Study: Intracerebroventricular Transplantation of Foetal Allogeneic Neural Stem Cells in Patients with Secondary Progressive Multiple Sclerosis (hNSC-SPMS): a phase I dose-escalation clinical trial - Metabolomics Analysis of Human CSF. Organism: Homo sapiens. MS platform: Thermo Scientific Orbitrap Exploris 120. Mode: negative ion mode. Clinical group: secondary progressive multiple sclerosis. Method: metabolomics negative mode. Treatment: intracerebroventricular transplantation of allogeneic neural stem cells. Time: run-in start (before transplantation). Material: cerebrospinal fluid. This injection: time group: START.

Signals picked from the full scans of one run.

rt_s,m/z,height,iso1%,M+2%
37,499.6564,1.3e5,-,-
37,194.0273,1.2e5,-,-
37,302.0994,1.2e5,-,-
37,409.9859,1.2e5,-,-
37,676.3334,1.0e5,-,-
37,103.0037,1.0e5,-,-
37,551.3283,9.8e4,-,-
37,835.3430,9.2e4,-,-
37,871.3447,8.2e4,-,-
37,106.9228,6.7e4,-,-
37,252.0184,6.2e4,-,-
38,282.9161,9.8e5,9,48
38,148.8639,4.1e5,-,-
38,645.1303,3.4e5,54,60
38,88.9880,2.4e5,-,-
38,286.9088,1.7e5,-,-
38,642.3296,1.3e5,-,-
38,498.3245,1.2e5,-,-
38,199.8051,9.8e4,-,-
38,78.9591,9.3e4,-,-
38,764.6726,7.6e4,-,-
38,660.6622,7.5e4,-,-
38,587.9947,6.9e4,-,-
38,80.0016,6.9e4,-,-
38,166.8366,1.1e6,-,-
38,171.0064,1.0e6,-,-
38,96.9698,4.6e5,-,-
38,836.0091,2.2e5,56,-
38,838.5045,1.9e5,-,-
38,197.8079,1.7e5,-,-
38,730.0026,1.6e5,-,-
38,211.0013,1.5e5,-,-
38,785.0025,1.5e5,-,-
38,254.0783,1.5e5,-,-
38,356.9828,1.4e5,-,-
38,248.0235,1.3e5,-,-
38,288.7784,1.3e5,-,-
38,498.9905,1.2e5,-,-
38,552.6592,1.1e5,-,-
38,331.4798,1.1e5,-,-
